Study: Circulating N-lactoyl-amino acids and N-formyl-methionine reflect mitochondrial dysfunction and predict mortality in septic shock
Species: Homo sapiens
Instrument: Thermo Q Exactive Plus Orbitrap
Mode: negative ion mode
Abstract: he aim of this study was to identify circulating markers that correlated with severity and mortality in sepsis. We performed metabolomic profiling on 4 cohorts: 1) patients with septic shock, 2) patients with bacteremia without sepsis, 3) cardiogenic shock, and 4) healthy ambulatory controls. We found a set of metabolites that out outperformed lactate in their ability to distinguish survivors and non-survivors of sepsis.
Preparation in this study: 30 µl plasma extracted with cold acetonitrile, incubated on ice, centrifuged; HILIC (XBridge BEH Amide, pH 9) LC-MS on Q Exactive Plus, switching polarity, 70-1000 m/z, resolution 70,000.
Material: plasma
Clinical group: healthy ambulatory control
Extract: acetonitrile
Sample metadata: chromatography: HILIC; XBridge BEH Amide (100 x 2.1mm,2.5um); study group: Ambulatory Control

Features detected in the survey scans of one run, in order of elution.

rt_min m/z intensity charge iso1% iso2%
2.47 209.022 8.9e4 - - -
2.47 116.973 6.5e4 - - -
2.47 158.871 4.2e4 - - -
2.47 104.026 3.7e4 - - -
2.47 233.045 3.7e4 - - -
2.49 263.044 1.6e5 - - -
2.49 197.022 5.6e4 - - -
2.49 265.041 4.7e4 - - -
2.49 143.916 4.1e4 - - -
2.49 256.059 2.6e4 - - -
2.52 173.987 1.8e5 - - -
2.52 224.057 1.6e5 - - -
2.52 153.019 1.0e5 - - -
2.52 187.024 1.0e5 - - -
2.52 169.124 9.6e4 - - -
2.52 98.967 9.3e4 - - -
2.54 452.279 3.4e5 - - -
2.54 145.051 2.5e5 - - -
2.54 185.046 1.9e5 - - -
2.54 159.066 1.2e5 - - -
2.54 182.989 8.2e4 - - -
2.54 512.269 7.3e4 1 31 -
2.54 166.039 6.8e4 - - -
2.54 97.030 6.4e4 - - -
2.54 258.044 6.4e4 - - -
2.54 139.040 5.9e4 - - -
2.54 273.044 5.9e4 - - -
2.54 147.066 4.6e4 - - -
2.54 210.063 4.5e4 - - -
2.54 196.062 3.9e4 - - -
2.54 263.013 3.2e4 - - -
2.54 196.038 3.2e4 - - -
2.54 256.629 3.1e4 - - -
2.54 251.023 3.1e4 - - -
2.54 270.935 3.0e4 - - -
2.56 209.046 3.3e5 1 12 -
2.56 181.010 2.4e5 - - -
2.56 144.997 2.2e5 - - -
2.56 155.035 1.9e5 - - -
2.56 236.093 1.8e5 - - -
2.56 206.082 1.7e5 - - -
2.56 174.955 1.5e5 - - -
2.56 227.068 1.5e5 - - -
2.56 88.004 1.4e5 - - -
2.56 220.945 1.1e5 - - -
2.56 147.030 1.1e5 - - -
2.56 213.086 1.0e5 - - -
2.56 106.059 1.0e5 - - -
2.56 145.087 1.0e5 - - -
2.56 199.098 9.9e4 - - -
2.56 198.966 9.7e4 - - -
2.56 120.017 7.1e4 - - -
2.56 225.077 6.9e4 - - -
2.56 128.010 6.5e4 - - -
2.56 180.067 5.7e4 - - -
2.56 163.040 5.3e4 - - -
2.56 144.067 4.9e4 - - -
2.56 175.098 4.8e4 - - -
2.56 211.061 4.8e4 - - -
2.56 159.010 4.8e4 - - -
2.56 203.129 4.7e4 - - -
2.56 214.940 4.5e4 - - -
2.56 164.002 4.4e4 - - -
2.56 287.089 4.3e4 - - -
2.56 136.991 4.1e4 - - -
2.56 469.227 4.0e4 - - -
2.56 283.119 3.6e4 - - -
2.56 155.947 3.4e4 - - -
2.56 164.035 3.3e4 - - -
2.56 775.680 3.2e4 - - -
2.56 303.172 3.1e4 - - -
2.56 138.056 3.1e4 - - -
2.56 227.016 3.0e4 - - -
2.56 81.991 3.0e4 - - -
2.56 257.115 2.8e4 - - -
2.56 239.130 2.8e4 - - -
2.56 316.167 2.7e4 - - -
2.58 218.031 5.8e5 - - -
2.58 195.066 5.7e5 1 11 -
2.58 76.970 5.3e5 - - -
2.58 196.994 4.0e5 - - -
2.58 99.007 3.4e5 - - -
2.58 446.292 3.3e5 1 30 -
2.58 176.984 3.2e5 - - -
2.58 139.007 3.1e5 1 8 -
2.58 103.015 2.9e5 - - -
2.58 173.958 2.2e5 1 17 -
2.58 208.062 1.8e5 - - -
2.58 232.980 1.7e5 - - -
2.58 134.973 1.7e5 - - -
2.58 246.981 1.4e5 - - -
2.58 121.066 1.4e5 - - -
2.58 96.978 1.4e5 - - -
2.58 254.961 1.2e5 - - -
2.58 221.067 1.2e5 - - -
2.58 157.051 1.1e5 - - -
2.58 187.061 1.1e5 - - -
2.58 253.108 1.1e5 - - -
2.58 288.620 1.1e5 2 36 -
2.58 270.943 9.9e4 - - -
